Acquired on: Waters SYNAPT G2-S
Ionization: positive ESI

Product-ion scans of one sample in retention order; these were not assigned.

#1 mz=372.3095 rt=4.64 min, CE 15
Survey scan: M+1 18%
74.9526 9
85.0281 21
86.9556 8
129.0806 9
150.0944 12
274.1786 14
289.9012 16
328.0040 15
341.6536 8
372.3100 100

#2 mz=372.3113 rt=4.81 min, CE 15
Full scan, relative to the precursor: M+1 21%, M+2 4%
190.8201 10
229.1992 10
241.9770 12
252.9002 21
271.0544 9
278.0334 10
312.9170 10
314.2467 13
331.2752 46
372.3129 100

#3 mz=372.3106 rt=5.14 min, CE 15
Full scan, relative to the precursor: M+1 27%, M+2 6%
91.9498 48
126.9915 21
144.1056 25
192.9481 21
200.8135 20
229.0883 23
245.2724 25
266.0192 22
291.1332 21
372.3087 100

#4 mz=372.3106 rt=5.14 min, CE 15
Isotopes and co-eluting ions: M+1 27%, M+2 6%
85.0295 11
204.2095 19
229.2169 14
240.8998 11
287.1868 12
337.0233 11
340.0831 17
349.9238 11
359.8716 11
372.3073 100

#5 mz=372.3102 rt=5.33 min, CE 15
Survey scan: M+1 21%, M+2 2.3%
85.0283 33
86.0308 8
87.9891 23
97.8874 8
167.8013 8
233.8027 8
273.9458 11
313.2425 26
334.6501 12
372.3091 100

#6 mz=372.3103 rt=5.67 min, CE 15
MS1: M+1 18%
229.9315 5
277.0714 9
280.7830 10
284.8745 12
304.2188 7
308.1436 9
313.2381 10
314.2553 9
367.2855 7
372.3121 100

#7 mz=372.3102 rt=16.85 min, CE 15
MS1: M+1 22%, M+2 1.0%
210.0127 42
249.9391 46
255.7281 42
262.9971 42
291.0070 63
313.2368 42
322.0692 76
324.2599 72
372.3049 59
372.3122 100

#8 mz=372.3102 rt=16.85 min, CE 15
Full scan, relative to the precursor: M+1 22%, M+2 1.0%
86.0331 17
186.9819 10
201.1348 13
211.2044 9
301.3701 11
313.2361 11
314.2394 11
321.3836 9
340.2614 7
372.3087 100

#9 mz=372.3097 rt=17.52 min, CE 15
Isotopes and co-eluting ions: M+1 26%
121.1421 14
129.1261 12
134.9073 17
145.1048 27
183.2248 12
196.0613 12
243.1688 11
285.9564 16
337.8465 14
372.3132 100

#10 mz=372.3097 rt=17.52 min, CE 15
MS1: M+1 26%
85.0887 19
123.9639 15
246.9352 13
255.7365 14
277.0055 17
314.2059 7
363.7001 11
372.3120 100

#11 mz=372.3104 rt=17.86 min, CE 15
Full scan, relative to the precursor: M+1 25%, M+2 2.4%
82.9300 31
93.1160 27
107.1015 28
170.9388 35
244.9081 34
268.8507 29
272.6965 31
277.2521 31
336.1941 39
372.3113 100

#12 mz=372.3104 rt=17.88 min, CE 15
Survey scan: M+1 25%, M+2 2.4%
85.0283 43
229.2202 25
246.2258 30
268.2603 20
269.2529 13
323.3822 22
372.3122 100

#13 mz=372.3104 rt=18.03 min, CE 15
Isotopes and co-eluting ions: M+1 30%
184.8902 59
190.0343 48
207.9261 70
227.9810 42
245.9952 42
284.2605 44
285.9972 60
315.1861 75
351.2195 63
372.3154 100

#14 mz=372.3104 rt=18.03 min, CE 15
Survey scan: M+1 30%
85.0290 39
116.9703 25
119.0900 20
150.1016 16
153.0895 18
176.1060 38
244.7729 11
263.2661 10
269.9707 11
372.3087 100

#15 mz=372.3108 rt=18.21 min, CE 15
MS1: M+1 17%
85.0290 96
125.0434 29
134.9048 24
191.9787 19
209.1443 33
266.1732 35
268.7657 27
284.0856 28
299.2084 27
372.3109 100

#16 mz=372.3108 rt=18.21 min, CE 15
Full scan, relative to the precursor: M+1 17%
85.0289 72
90.8840 33
212.2058 33
244.2799 26
286.1413 58
292.7562 100
319.9035 38
339.2784 54
349.6765 52
372.3090 42

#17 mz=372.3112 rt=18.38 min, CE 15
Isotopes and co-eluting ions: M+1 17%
85.0292 9
123.1186 15
181.1259 12
222.0607 12
254.7338 8
313.2321 9
315.2470 10
364.3861 12
370.3199 11
372.3089 100

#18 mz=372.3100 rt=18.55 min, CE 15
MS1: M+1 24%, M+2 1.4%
85.0256 22
251.8420 21
291.2587 30
294.1282 49
313.9851 16
323.1791 33
330.8742 18
333.3257 23
342.3635 18
372.3126 100

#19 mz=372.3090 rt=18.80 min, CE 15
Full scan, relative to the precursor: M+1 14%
70.0052 53
85.0282 85
89.8987 67
175.9610 70
202.0911 53
300.3420 82
310.1839 67
323.7033 59
331.9094 82
372.3064 100

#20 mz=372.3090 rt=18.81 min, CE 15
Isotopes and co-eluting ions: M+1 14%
84.0813 30
85.0263 58
144.1011 31
222.8130 44
256.9666 49
303.7227 70
315.8409 33
332.2300 36
356.2899 58
372.3068 100

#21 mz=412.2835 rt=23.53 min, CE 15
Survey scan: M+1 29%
109.9354 41
171.1173 54
178.9704 49
186.1323 43
200.1495 44
280.0544 57
290.9043 44
334.8348 46
337.2451 41
412.2836 100

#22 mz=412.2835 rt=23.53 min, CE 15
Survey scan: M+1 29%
102.9467 53
113.0996 100
119.1345 85
171.1166 57
185.1286 53
223.1460 53
285.3095 56
347.0137 66
349.3802 63
351.9658 53

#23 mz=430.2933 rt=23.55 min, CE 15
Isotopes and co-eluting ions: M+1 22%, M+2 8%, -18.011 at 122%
113.9613 100
134.8693 43
155.8764 55
183.1213 43
242.1367 43
314.0840 48
387.1328 47
413.2888 44
421.9290 73
428.0406 47

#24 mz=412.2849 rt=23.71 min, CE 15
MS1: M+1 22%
92.0586 54
119.0850 72
128.0597 57
145.1006 100
188.1164 69
210.1361 100
217.8269 51
229.1575 57
235.2206 88
319.2404 63

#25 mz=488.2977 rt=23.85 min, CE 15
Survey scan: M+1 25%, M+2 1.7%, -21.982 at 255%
206.9730 12
215.9666 10
226.8342 10
231.9151 9
294.0004 9
367.7634 12
413.2664 15
433.2101 9
470.2888 12
488.3008 100

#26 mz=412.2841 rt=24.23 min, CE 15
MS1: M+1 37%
125.0304 36
145.1017 62
157.0997 34
209.1291 100
210.2426 31
255.8549 32
258.2565 32
337.2528 62
338.2534 57
354.7402 37

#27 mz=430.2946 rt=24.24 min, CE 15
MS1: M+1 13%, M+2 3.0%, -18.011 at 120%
134.9767 85
186.1369 63
209.1318 97
251.9284 77
289.0540 79
311.1078 65
352.2967 71
399.2111 74
412.2911 100
423.4276 84

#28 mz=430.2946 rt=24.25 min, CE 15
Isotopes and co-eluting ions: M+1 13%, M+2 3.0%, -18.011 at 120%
142.0782 100
150.9283 51
155.0883 93
157.1030 67
209.1338 57
319.2373 54
319.2568 58
320.2496 63
324.1767 67
412.2827 59
